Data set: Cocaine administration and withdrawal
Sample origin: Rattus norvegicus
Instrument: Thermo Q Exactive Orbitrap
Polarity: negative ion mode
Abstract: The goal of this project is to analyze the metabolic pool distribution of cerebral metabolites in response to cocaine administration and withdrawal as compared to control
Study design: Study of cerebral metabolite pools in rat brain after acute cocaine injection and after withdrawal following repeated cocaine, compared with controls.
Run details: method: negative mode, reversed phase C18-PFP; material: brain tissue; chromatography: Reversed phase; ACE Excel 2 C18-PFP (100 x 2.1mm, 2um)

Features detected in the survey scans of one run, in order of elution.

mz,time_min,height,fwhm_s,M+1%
687.4,5.25,1.0e4,4,-
976.9,5.25,1.0e4,3,-
568.1,5.25,9.9e3,2,-
384.1,5.25,9.6e3,5,-
404.7,5.25,8.9e3,2,-
922.7,5.25,8.9e3,3,-
164.1,5.25,8.8e3,3,-
656.5,5.25,7.6e3,5,-
619.7,5.25,7.0e3,6,-
986.5,5.25,6.9e3,3,-
527.2,5.25,6.0e3,2,-
698.5,5.25,6.0e3,4,-
711.4,5.25,5.9e3,5,-
458.3,5.25,5.8e3,6,-
514.3,5.25,5.7e3,3,-
293.2,5.25,3.2e4,2,-
891.1,5.25,3.0e4,2,36
939.2,5.25,2.6e4,6,-
900.5,5.25,2.3e4,3,-
979.0,5.25,2.1e4,4,-
310.3,5.25,2.0e4,2,-
565.0,5.25,1.8e4,3,-
317.1,5.25,1.5e4,2,-
856.5,5.25,1.1e4,3,-
990.1,5.25,9.1e3,6,-
967.7,5.25,9.1e3,4,-
270.5,5.25,8.4e3,3,-
689.8,5.25,7.7e3,4,-
423.2,5.25,7.5e3,3,-
318.3,5.25,7.4e3,5,-
206.5,5.25,6.9e3,4,-
792.1,5.25,6.7e3,4,-
949.1,5.25,6.5e3,4,-
680.5,5.25,5.6e3,2,-
525.3,5.25,5.5e3,3,-
902.0,5.26,2.8e4,2,-
957.0,5.26,2.1e4,3,-
868.6,5.26,2.0e4,2,-
972.9,5.26,1.3e4,3,-
230.2,5.26,1.2e4,2,-
393.3,5.26,1.1e4,6,-
372.4,5.26,1.1e4,6,-
323.3,5.26,1.0e4,4,-
523.2,5.26,9.9e3,6,-
567.4,5.26,9.8e3,2,-
926.4,5.26,9.3e3,4,-
854.8,5.26,8.9e3,3,-
881.5,5.26,6.5e3,2,-
982.8,5.26,5.8e3,3,-
359.2,5.27,2.6e4,2,-
321.2,5.27,2.2e4,4,-
895.9,5.27,1.7e4,3,-
373.2,5.27,1.4e4,3,-
360.2,5.27,1.4e4,3,-
221.1,5.27,1.3e4,3,-
284.3,5.27,1.2e4,6,-
322.2,5.27,8.4e3,3,-
460.4,5.27,8.0e3,5,-
507.1,5.27,7.2e3,3,-
661.7,5.27,5.5e3,3,-
383.1,5.27,2.6e4,2,-
728.7,5.27,1.4e4,4,70
896.5,5.27,1.3e4,4,-
933.5,5.27,1.3e4,2,-
831.7,5.27,1.1e4,8,-
913.8,5.27,8.8e3,3,-
328.1,5.27,6.9e3,2,-
822.6,5.27,6.1e3,3,-
838.7,5.27,5.9e3,5,-
642.1,5.27,5.4e3,3,-
694.6,5.27,5.1e3,3,-
898.1,5.28,1.9e4,4,-
930.4,5.28,1.7e4,2,-
264.3,5.28,1.7e4,3,-
101.0,5.28,1.4e4,7,-
324.3,5.28,1.3e4,3,-
491.3,5.28,1.1e4,4,-
173.0,5.28,1.1e4,5,-
924.2,5.28,9.6e3,6,-
984.6,5.28,9.1e3,5,-
664.7,5.28,8.5e3,2,-
869.2,5.28,8.3e3,3,-
420.3,5.28,6.7e3,3,-
600.1,5.28,6.4e3,4,-
554.4,5.28,6.3e3,4,-
172.3,5.28,5.3e3,5,-
514.8,5.28,5.3e3,3,-
542.3,5.29,3.3e4,2,24
904.5,5.29,2.0e4,6,-
682.3,5.29,1.9e4,1,57
503.5,5.29,1.5e4,3,-
257.2,5.29,1.5e4,3,-
634.7,5.29,1.3e4,2,-
809.6,5.29,9.6e3,4,-
472.4,5.29,9.5e3,3,-
684.7,5.29,9.0e3,2,-
642.7,5.29,8.9e3,4,-
678.4,5.29,7.7e3,1,-
936.2,5.29,6.5e3,3,-
742.8,5.29,5.6e3,4,-
658.8,5.29,2.2e4,2,-
502.7,5.29,1.9e4,2,-
928.4,5.29,1.5e4,5,83
89.0,5.29,1.4e4,35,-
852.7,5.29,1.1e4,3,-
540.2,5.29,1.1e4,3,-
675.0,5.29,1.1e4,4,-
671.2,5.29,9.9e3,2,-
759.8,5.29,8.5e3,1,-
197.3,5.29,8.4e3,1,-
687.8,5.29,7.9e3,1,-
431.2,5.29,7.6e3,3,-
713.4,5.29,6.7e3,6,-
315.3,5.29,6.6e3,3,-
818.0,5.29,6.5e3,4,-
946.5,5.29,6.2e3,5,59
296.6,5.30,3.1e4,6,-
645.6,5.30,2.4e4,4,-
615.1,5.30,2.2e4,3,-
956.7,5.30,2.1e4,1,-
698.8,5.30,2.0e4,3,-
657.9,5.30,1.8e4,2,-
343.1,5.30,1.6e4,5,-
467.1,5.30,1.1e4,2,-
883.4,5.30,8.8e3,3,-
953.2,5.30,8.7e3,3,-
918.5,5.30,6.8e3,3,-
353.3,5.30,2.9e4,4,-
884.2,5.30,1.5e4,5,-
665.1,5.30,1.1e4,4,-
806.4,5.30,9.8e3,1,-
974.7,5.30,9.3e3,6,-
411.2,5.30,6.9e3,3,-
829.6,5.30,5.8e3,5,-
560.6,5.31,2.2e4,5,-
959.3,5.31,2.0e4,3,-
454.3,5.31,2.0e4,3,-
863.9,5.31,1.9e4,2,-
129.0,5.31,1.7e4,2,-
289.3,5.31,1.7e4,4,-
835.2,5.31,1.6e4,4,-
167.2,5.31,1.6e4,2,-
924.5,5.31,1.5e4,5,93
533.3,5.31,1.4e4,2,-
836.9,5.31,1.3e4,4,-
516.2,5.31,1.3e4,3,-
905.7,5.31,1.2e4,4,-
201.2,5.31,6.4e3,3,-
600.7,5.32,3.3e4,4,-
718.7,5.32,3.2e4,3,-
836.2,5.32,3.2e4,3,-
956.0,5.32,2.4e4,2,-
407.3,5.32,2.3e4,3,-
497.4,5.32,2.1e4,2,-
944.3,5.32,2.0e4,2,-
964.8,5.32,1.9e4,2,-
576.6,5.32,1.5e4,3,-
222.2,5.32,1.4e4,3,-
610.3,5.32,1.3e4,2,-
962.3,5.32,1.3e4,1,-
651.3,5.32,1.3e4,3,-
205.1,5.32,1.2e4,2,-
934.2,5.32,1.2e4,4,-
591.3,5.32,1.1e4,3,-
631.8,5.32,8.3e3,4,-
292.2,5.32,7.4e3,4,-
760.6,5.32,3.4e4,4,-
441.5,5.32,3.2e4,4,-
361.4,5.32,2.7e4,1,-
893.3,5.32,2.7e4,3,-
637.4,5.32,2.0e4,4,-
113.0,5.32,1.5e4,5,-
471.3,5.32,1.3e4,3,-
355.3,5.32,1.3e4,3,-
668.6,5.32,8.3e3,7,-
699.8,5.32,8.1e3,3,-
843.4,5.32,7.0e3,2,-
386.2,5.33,3.2e4,3,-
658.5,5.33,3.2e4,3,-
518.7,5.33,2.8e4,4,-
585.4,5.33,2.5e4,2,-
916.2,5.33,2.5e4,3,-
295.2,5.33,2.3e4,2,-
359.3,5.33,2.2e4,3,-
899.1,5.33,1.9e4,4,-
335.3,5.33,1.7e4,4,-
662.9,5.33,1.6e4,3,-
169.1,5.33,1.5e4,4,-
967.2,5.33,1.5e4,4,-
561.5,5.33,1.5e4,4,-
970.5,5.33,1.3e4,3,-
775.8,5.33,1.2e4,4,-
492.5,5.33,1.1e4,2,-
667.1,5.33,1.1e4,2,-
932.5,5.33,1.1e4,3,-
961.3,5.33,1.0e4,3,-
666.3,5.33,9.9e3,3,-
601.4,5.34,3.4e4,4,-
706.0,5.34,3.3e4,2,-
293.2,5.34,3.2e4,2,-
199.1,5.34,3.1e4,2,-
789.5,5.34,3.1e4,2,-
858.6,5.34,3.1e4,4,-
821.5,5.34,3.0e4,3,-
328.6,5.34,2.8e4,2,-
918.2,5.34,2.8e4,2,-
808.7,5.34,2.7e4,6,-
879.6,5.34,2.6e4,3,-
171.2,5.34,2.6e4,4,-
575.3,5.34,2.5e4,4,-
410.5,5.34,2.3e4,2,-
377.4,5.34,2.2e4,2,-
826.7,5.34,2.1e4,2,-
869.7,5.34,1.9e4,4,-
101.0,5.34,1.9e4,3,-
123.0,5.34,1.3e4,4,-
703.2,5.34,1.3e4,2,-
290.4,5.34,1.1e4,3,-
612.3,5.34,2.8e4,2,-
895.6,5.34,2.7e4,2,-
687.3,5.34,2.3e4,2,-
715.4,5.34,2.0e4,3,-
309.2,5.34,1.9e4,3,-
161.0,5.34,1.6e4,4,-
358.4,5.34,1.4e4,3,-
618.1,5.34,1.3e4,2,-
794.3,5.34,1.2e4,6,-
135.1,5.34,1.1e4,3,-
709.7,5.34,1.1e4,3,-
219.3,5.34,1.1e4,5,-
816.0,5.34,8.4e3,3,-
137.9,5.34,8.0e3,4,-
493.4,5.35,3.1e4,2,-
659.8,5.35,2.9e4,4,-
935.2,5.35,1.8e4,5,-
484.3,5.35,1.5e4,6,-
693.0,5.35,1.2e4,3,-
165.1,5.35,6.4e3,4,-
962.6,5.36,1.9e4,2,-
910.0,5.36,1.5e4,6,-
427.4,5.36,1.5e4,6,-
728.3,5.36,1.4e4,3,-
201.2,5.36,8.9e3,3,-
639.5,5.36,2.0e4,3,-
940.2,5.36,1.6e4,4,-
429.4,5.36,1.6e4,9,-
433.4,5.37,2.8e4,4,-
415.0,5.37,2.3e4,5,-
945.1,5.37,2.3e4,3,-
457.3,5.37,2.3e4,2,-
511.3,5.37,2.0e4,4,-
389.3,5.37,1.5e4,6,-
270.3,5.37,1.4e4,2,-
95.0,5.37,1.2e4,5,-
321.3,5.37,1.0e4,3,-
287.9,5.37,8.3e3,3,-
952.3,5.38,2.9e4,2,-
629.4,5.38,2.7e4,3,-
926.4,5.38,2.6e4,2,-
773.9,5.38,2.6e4,2,-
217.2,5.38,2.5e4,2,-
250.3,5.38,2.5e4,3,-
387.1,5.38,2.2e4,6,-
871.5,5.38,2.0e4,1,-
680.2,5.38,2.0e4,2,-
791.5,5.38,1.6e4,2,-
878.8,5.38,1.6e4,2,-
731.6,5.38,1.4e4,3,-
682.8,5.38,3.4e4,2,-
386.8,5.38,3.3e4,3,-
913.3,5.38,3.2e4,4,-
903.6,5.38,2.4e4,5,-
363.3,5.38,2.3e4,3,-
742.9,5.38,2.3e4,3,-
748.5,5.38,2.3e4,2,-
894.2,5.38,2.2e4,6,-
395.1,5.38,2.1e4,2,-
828.9,5.38,2.0e4,2,-
157.2,5.38,1.7e4,2,-
398.4,5.38,1.6e4,3,-
371.0,5.38,1.5e4,2,-
949.9,5.38,1.5e4,2,-
765.8,5.38,1.5e4,6,-
373.2,5.38,1.4e4,3,-
350.5,5.38,1.4e4,2,-
745.2,5.38,1.2e4,5,-
421.5,5.38,1.2e4,3,-
177.2,5.38,9.5e3,3,-
612.2,5.39,3.4e4,3,-
725.0,5.39,2.8e4,3,-
439.2,5.39,2.4e4,3,-
473.4,5.39,2.3e4,6,-
213.3,5.39,2.2e4,3,-
625.1,5.39,2.2e4,4,-
342.4,5.39,2.0e4,2,-
796.6,5.39,1.9e4,5,72
938.4,5.39,1.5e4,3,-
436.4,5.39,1.5e4,4,-
666.2,5.39,9.6e3,2,-
225.2,5.39,6.1e3,3,-
419.3,5.39,5.5e3,3,-
911.7,5.40,2.7e4,5,-
971.9,5.40,8.4e3,3,-
997.8,5.40,8.0e3,3,-
885.0,5.40,1.8e4,2,-
626.2,5.40,1.8e4,3,-
689.9,5.40,1.7e4,4,-
960.1,5.40,1.2e4,3,-
671.1,5.40,9.3e3,2,-
914.6,5.40,6.9e3,2,-
413.0,5.41,3.0e4,1,-
229.1,5.41,2.7e4,4,-
343.2,5.41,2.4e4,1,-
479.4,5.41,1.7e4,3,-
681.5,5.41,1.4e4,3,-
972.9,5.41,1.3e4,2,-
441.4,5.41,1.1e4,3,-
775.2,5.41,9.9e3,3,-
551.4,5.41,7.1e3,3,-
341.3,5.41,2.4e4,4,-
834.6,5.41,2.4e4,5,-
897.1,5.41,2.4e4,2,-
825.4,5.41,1.2e4,3,-
99.1,5.41,4.9e3,1,-
299.3,5.42,3.0e4,3,-
319.3,5.42,2.5e4,3,-
184.1,5.42,2.0e4,5,-
315.0,5.42,1.8e4,3,-
540.2,5.42,8.1e3,2,-
87.1,5.42,6.5e3,4,-
884.4,5.43,3.4e4,3,-
790.6,5.43,3.1e4,3,-
898.4,5.43,2.5e4,3,-
869.2,5.43,2.2e4,3,-
704.3,5.43,2.0e4,4,-
298.2,5.43,1.8e4,3,-
953.9,5.43,1.7e4,4,-
100.9,5.43,1.5e4,2,-
197.2,5.43,1.2e4,3,-
417.2,5.43,1.1e4,6,-
515.5,5.43,8.8e3,2,-
190.3,5.43,6.9e3,5,-
939.1,5.43,3.4e4,2,-
910.4,5.43,3.1e4,9,-
864.2,5.43,2.8e4,2,-
549.7,5.43,2.8e4,2,-
517.3,5.43,2.5e4,7,-
957.9,5.43,2.4e4,2,-
702.5,5.43,2.4e4,2,-
91.1,5.43,2.2e4,2,-
152.0,5.43,1.9e4,2,-
823.4,5.43,1.8e4,2,-
385.4,5.43,1.7e4,2,-
928.4,5.43,1.6e4,7,-
730.5,5.43,1.5e4,2,-
487.4,5.43,1.3e4,3,-
668.5,5.43,1.2e4,3,-
712.0,5.43,1.1e4,3,-
541.3,5.43,9.2e3,4,-
835.0,5.44,3.5e4,3,-
885.5,5.44,3.2e4,2,-
392.9,5.44,2.9e4,4,-
615.6,5.44,2.8e4,3,-
931.2,5.44,2.5e4,3,-
980.0,5.44,2.3e4,3,-
368.2,5.44,2.2e4,2,-
448.3,5.44,1.9e4,2,-
518.4,5.44,1.6e4,7,-
678.5,5.44,1.2e4,4,-
239.2,5.44,9.8e3,3,-
309.2,5.45,1.8e4,2,-
926.0,5.45,1.7e4,6,-
121.0,5.45,2.3e4,5,-
906.4,5.45,1.8e4,4,-
627.8,5.45,1.8e4,3,-
171.2,5.46,3.4e4,2,-
822.3,5.46,3.3e4,3,-
635.6,5.46,3.2e4,4,-
592.8,5.46,2.9e4,2,-
247.3,5.46,2.0e4,3,-
688.2,5.46,1.9e4,6,-
751.1,5.46,1.5e4,4,-
547.4,5.46,1.1e4,5,-
335.3,5.47,3.4e4,2,-
762.8,5.47,3.3e4,4,-
566.6,5.47,3.2e4,2,-
911.1,5.47,3.2e4,4,-
936.1,5.47,3.1e4,4,-
199.2,5.47,2.7e4,2,-
892.7,5.47,2.3e4,4,-
113.0,5.47,1.8e4,4,-
486.4,5.47,1.4e4,4,-
955.9,5.47,2.9e4,5,-
341.2,5.47,2.9e4,4,-
391.0,5.47,2.4e4,4,-
824.1,5.47,2.2e4,4,-
115.1,5.47,1.8e4,7,-
960.9,5.47,1.7e4,3,-
356.3,5.47,1.5e4,3,-
913.0,5.47,1.2e4,4,-
